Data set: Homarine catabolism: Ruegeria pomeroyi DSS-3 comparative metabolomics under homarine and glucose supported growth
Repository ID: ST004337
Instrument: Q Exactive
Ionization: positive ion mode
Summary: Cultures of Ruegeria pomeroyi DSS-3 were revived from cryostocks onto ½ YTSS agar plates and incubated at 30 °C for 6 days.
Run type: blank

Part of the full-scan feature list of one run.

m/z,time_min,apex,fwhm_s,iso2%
162.929,10.93,1.5e4,43,-
240.918,10.95,1.9e4,35,-
298.909,10.95,1.6e4,39,-
120.078,10.98,3.6e4,47,-
137.082,10.98,2.6e4,48,-
94.046,10.99,6.5e4,8,-
367.094,10.99,3.0e4,188,-
188.128,10.99,1.5e4,78,-
134.100,11.03,6.9e4,5,-
141.000,11.03,6.8e4,19,-
130.050,11.03,3.2e4,8,-
355.368,11.04,1.4e4,11,-
145.986,11.06,3.8e4,67,-
139.092,11.06,3.5e4,42,-
168.121,11.06,3.2e4,42,-
210.998,11.06,2.8e4,9,-
99.045,11.06,1.5e4,24,-
60.058,11.07,1.5e5,9,-
94.066,11.07,1.1e5,54,-
213.074,11.07,2.6e4,13,-
420.332,11.07,1.5e4,32,-
152.101,11.09,7.2e4,41,-
197.096,11.09,5.8e4,13,-
164.101,11.09,5.5e4,37,-
119.072,11.09,4.3e4,41,-
252.144,11.09,3.9e4,94,-
238.123,11.09,3.3e4,10,-
248.136,11.09,2.5e4,7,-
177.030,11.09,2.1e4,12,-
352.017,11.09,2.0e4,13,-
92.068,11.09,1.7e4,11,-
165.139,11.09,1.5e4,28,-
134.100,11.11,1.0e5,9,-
196.062,11.11,2.8e4,13,-
270.118,11.11,1.8e4,7,-
120.091,11.11,1.7e4,31,-
373.999,11.11,1.6e4,12,-
85.040,11.11,1.5e4,45,-
137.038,11.12,1.4e5,12,-
171.051,11.12,6.2e4,10,-
90.056,11.12,5.7e4,89,-
396.395,11.12,2.9e4,215,-
212.040,11.12,1.6e4,13,-
256.227,11.12,1.5e4,76,-
128.071,11.12,1.5e4,148,-
179.035,11.12,1.5e4,55,-
203.053,11.14,3.9e4,36,-
195.028,11.14,2.6e4,11,-
94.071,11.14,1.8e4,12,-
60.058,11.17,1.5e5,6,-
193.095,11.17,2.4e4,102,-
139.050,11.17,2.3e4,57,-
169.058,11.17,2.2e4,11,-
131.082,11.17,1.6e4,120,-
198.124,11.17,1.4e4,21,-
130.050,11.19,1.1e5,13,-
143.154,11.19,2.6e4,90,-
419.001,11.19,1.5e4,19,-
391.011,11.20,2.1e4,22,-
352.058,11.23,5.1e4,16,-
133.076,11.23,1.6e4,126,-
453.015,11.25,1.2e5,19,-
474.997,11.25,4.2e4,22,-
72.045,11.25,1.6e4,139,-
431.033,11.27,1.6e5,16,-
397.019,11.27,1.0e5,19,-
412.993,11.27,1.7e4,18,-
416.051,11.28,4.5e4,13,-
415.017,11.28,2.1e4,13,-
151.087,11.28,1.6e4,113,-
178.058,11.28,1.4e4,44,-
60.058,11.30,1.5e5,8,-
530.992,11.30,1.8e4,19,-
454.017,11.30,1.7e4,23,-
141.047,11.32,5.3e4,19,-
140.037,11.32,3.0e4,57,-
132.077,11.32,2.5e4,38,-
117.066,11.33,3.1e4,143,-
509.010,11.33,2.5e4,12,-
243.207,11.33,1.5e4,112,-
474.894,11.37,2.3e4,40,-
217.082,11.40,4.4e4,11,-
239.064,11.40,2.5e4,11,-
164.136,11.40,2.0e4,112,-
420.332,11.40,1.5e4,59,-
95.024,11.41,1.1e5,40,-
261.121,11.41,8.3e4,151,-
416.847,11.41,2.3e4,26,-
288.290,11.41,1.5e4,19,-
317.192,11.43,1.6e4,154,-
294.972,11.45,2.8e4,32,-
375.912,11.45,1.6e4,31,-
158.081,11.45,1.5e4,45,-
552.871,11.46,1.8e4,25,-
188.128,11.46,1.7e4,154,-
352.909,11.48,2.4e4,29,-
275.928,11.50,1.6e4,43,-
469.938,11.51,1.5e4,36,-
105.044,11.53,6.0e4,6,-
356.880,11.53,5.0e4,44,-
